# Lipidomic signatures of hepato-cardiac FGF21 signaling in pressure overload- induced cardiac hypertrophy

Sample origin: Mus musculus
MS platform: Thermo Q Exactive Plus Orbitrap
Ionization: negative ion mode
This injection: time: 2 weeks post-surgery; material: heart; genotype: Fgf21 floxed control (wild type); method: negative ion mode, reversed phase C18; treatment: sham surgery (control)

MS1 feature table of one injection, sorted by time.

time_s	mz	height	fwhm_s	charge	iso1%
887	726.6631	9.6e4	4	1	57
887	207.1384	9.5e4	16	-	-
887	212.9972	7.1e4	3	-	-
888	806.6197	8.6e4	3	-	-
888	1445.9414	8.3e4	6	-	-
889	648.6338	1.6e5	3	-	-
889	648.6226	1.5e5	4	1	60
889	762.6238	1.4e5	3	1	41
889	610.5619	7.5e4	11	-	-
889	431.0166	6.9e4	21	-	-
889	1012.7749	2.3e5	6	1	56
889	473.2832	1.6e5	11	1	35
889	746.4724	1.3e5	6	2	101
889	1028.7701	1.2e5	4	1	64
889	985.7494	1.0e5	4	1	68
889	748.5872	8.3e4	3	-	-
889	747.6309	8.2e4	5	1	63
889	678.6417	7.9e4	6	-	-
890	1096.8002	1.7e5	2	-	-
890	1097.3023	9.9e4	2	-	-
890	1038.7888	9.1e4	11	1	75
891	682.6366	1.2e5	4	1	45
893	720.6527	1.7e5	4	1	56
893	582.5310	6.6e4	10	-	-
894	1011.7655	1.2e5	9	-	-
894	817.6519	8.2e4	3	1	60
894	698.6141	7.2e4	2	-	-
894	784.4883	7.2e4	6	2	125
895	1037.7811	9.4e4	4	-	-
895	1481.9508	6.6e4	6	1	70
896	1393.9191	1.0e5	7	1	80
896	1156.7278	6.8e4	3	1	76
898	1056.8021	1.8e5	6	1	75
898	1467.9325	1.2e5	4	1	88
898	759.4799	1.1e5	5	2	138
899	722.4719	1.9e5	5	2	104
899	793.6152	1.6e5	3	-	-
899	734.4722	1.6e5	6	2	83
904	879.4597	1.1e5	7	-	-
904	1433.9503	1.3e5	5	1	90
905	1032.8022	7.4e4	5	1	56
906	779.5818	1.7e5	4	1	56
906	892.7416	8.6e4	3	1	44
906	880.4630	6.6e4	9	-	-
906	473.2829	1.4e5	12	1	33
907	696.6521	1.2e5	4	-	-
908	1457.9494	8.1e4	6	1	101
909	258.9009	7.4e4	8	-	-
909	918.7570	6.8e4	6	1	91
910	200.8580	2.7e5	7	-	-
910	1483.9650	2.1e5	4	1	88
910	180.9883	7.6e4	6	-	-
911	710.4715	3.0e5	4	2	77
911	1040.8058	7.4e4	5	1	76
912	1470.9487	3.0e5	7	-	-
913	1476.9240	1.6e5	6	1	72
913	1013.7798	1.4e5	4	1	52
914	152.9944	8.5e4	9	-	-
914	725.9870	7.1e4	5	-	-
915	725.4858	3.1e5	6	-	-
916	1476.4224	1.3e5	5	1	124
917	222.8837	3.4e5	3	-	-
918	232.9617	3.3e5	6	-	-
918	1156.3307	1.6e5	3	-	-
918	695.4660	1.0e5	8	-	-
918	1169.3384	9.0e4	3	-	-
918	1181.3397	8.5e4	3	-	-
920	722.6675	2.3e5	4	1	71
920	1409.9498	1.9e5	5	1	79
920	1236.3572	9.4e4	4	-	-
922	763.0007	7.8e4	7	-	-
922	513.0193	6.6e4	11	-	-
924	481.3328	7.3e4	13	-	-
924	415.0216	6.9e4	7	-	-
925	1461.9807	2.0e5	6	1	107
925	201.8582	1.1e5	6	-	-
925	241.0102	9.9e4	10	-	-
925	259.0011	9.0e4	10	-	-
925	421.0123	7.0e4	10	-	-
925	1459.9671	6.5e4	10	1	78
926	258.9009	1.4e5	6	-	-
926	1485.9804	8.7e4	5	1	90
926	212.9101	8.4e4	8	-	-
926	218.9880	8.6e4	8	-	-
926	405.0173	7.3e4	11	-	-
926	1371.9330	6.4e4	6	1	72
927	250.9947	1.0e5	13	-	-
927	455.0143	7.1e4	13	-	-
928	220.8867	2.9e5	4	-	-
928	222.8838	1.6e5	4	-	-
928	449.0067	6.4e4	9	-	-
929	711.4795	1.8e5	6	2	92
930	1478.4391	1.0e5	7	-	-
930	1212.8625	1.2e5	3	2	145
930	1199.8554	1.0e5	4	1	67
931	1481.9837	1.9e5	5	1	74
931	1200.3569	7.2e4	4	2	95
931	1478.9401	1.3e5	5	2	124
931	920.7721	8.0e4	5	-	-
933	232.9617	1.5e5	6	-	-
933	833.4751	1.3e5	8	-	-
934	739.0002	1.2e5	8	-	-
934	946.7874	1.9e5	4	1	65
935	846.7567	8.9e4	3	-	-
935	738.4985	3.3e5	7	-	-
936	1163.3492	6.5e4	6	2	88
937	749.4951	2.9e5	6	2	101
937	1187.8556	1.0e5	3	2	117
937	1201.3650	7.0e4	5	2	87
938	1411.9663	1.6e5	6	1	92
938	1213.3657	7.6e4	5	2	95
939	1437.9816	3.1e5	7	1	94
939	762.5031	1.6e5	5	2	91
940	1198.8797	2.4e5	7	1	76
940	1224.8948	1.5e5	6	1	82
941	862.6851	1.3e5	4	1	64
944	1407.9712	2.4e5	5	1	87
944	1433.9864	1.9e5	7	1	77
944	258.9009	1.2e5	5	-	-
944	201.8581	8.7e4	4	-	-
945	1242.9045	9.7e4	6	1	74
945	1373.9501	8.2e4	6	1	95
946	1457.9840	2.8e5	6	1	103
947	433.0119	6.4e4	19	-	-
947	1190.3729	1.6e5	4	2	87
947	1177.3649	8.1e4	4	2	93
948	1480.4559	8.8e4	4	2	116
948	1481.4591	7.9e4	5	-	-
951	186.1027	3.0e5	153	-	-
951	1214.8789	6.7e4	5	2	203
951	1201.8708	6.7e4	6	2	158
952	200.1185	6.5e4	79	-	-
953	1413.9823	8.6e4	8	1	132
954	1461.0039	7.8e4	27	-	-
956	763.5111	2.0e5	6	2	106
956	750.5031	1.9e5	6	2	106
956	737.4954	1.6e5	6	2	100
956	712.4878	1.6e5	6	2	103
956	1177.8696	1.6e5	5	2	136
956	747.4803	1.1e5	6	2	76
956	1163.8546	9.8e4	3	2	98
956	741.4983	9.1e4	3	2	89
956	723.4804	2.2e5	7	2	108
956	1439.9972	1.9e5	8	1	81
956	948.8037	1.6e5	4	1	86
956	732.5037	1.5e5	5	2	77
956	671.4670	6.6e4	103	-	-
957	1215.8856	8.2e4	5	2	80
958	1466.0123	3.1e5	7	1	94
958	1100.8277	2.1e5	9	1	69
958	1176.8639	8.0e4	5	2	136
958	258.9009	1.8e5	6	-	-
958	1202.8787	1.1e5	7	2	92
958	180.8585	8.8e4	6	-	-
959	974.8196	1.9e5	4	1	60
959	1189.8705	1.3e5	5	2	119
959	153.8673	8.3e4	7	-	-
959	219.8322	7.3e4	7	-	-
959	155.8644	6.5e4	5	-	-
959	194.9049	6.5e4	5	-	-
960	1226.9108	3.3e5	6	1	85
960	163.8391	6.6e4	3	-	-
960	1409.9864	1.4e5	6	1	97
964	1436.0019	2.0e5	10	1	110
964	212.9973	6.4e4	14	-	-
965	1458.0250	1.0e5	8	-	-
967	1486.0170	2.6e5	7	1	83
968	713.9973	1.8e5	4	2	60
968	1191.8872	1.1e5	4	2	95
968	700.4878	7.6e4	14	-	-
968	742.5058	7.3e4	3	-	-
968	1204.8939	8.8e4	4	2	92
968	1178.8789	6.6e4	4	2	170
969	1462.0145	6.8e4	15	1	59
970	311.1640	9.5e4	23	-	-
970	988.8354	8.9e4	3	1	69
971	326.1884	1.3e5	12	-	-
972	297.1534	2.2e5	30	-	-
972	699.4982	8.6e4	44	-	-
973	723.4984	1.1e5	53	-	-
973	1442.0125	1.0e5	10	1	82
973	381.0201	8.1e4	21	-	-
973	216.8532	7.0e4	17	-	-
973	1415.9975	6.6e4	8	1	87
974	156.9798	2.3e5	73	-	-
974	752.5188	1.9e5	6	2	86
974	673.4824	1.9e5	77	-	-
974	178.8577	1.3e5	10	-	-
974	743.0078	7.7e4	6	2	65
974	790.5402	7.1e4	31	-	-
974	240.8707	7.1e4	11	-	-
974	198.8964	6.9e4	12	-	-
975	713.4957	2.8e5	6	-	-
975	723.4803	2.6e5	7	2	80
975	194.9050	2.1e5	8	-	-
975	738.5037	2.1e5	7	2	95
975	187.9409	1.4e5	19	-	-
975	751.5108	1.1e5	7	2	80
975	196.9007	1.1e5	8	-	-
975	700.9900	1.0e5	7	-	-
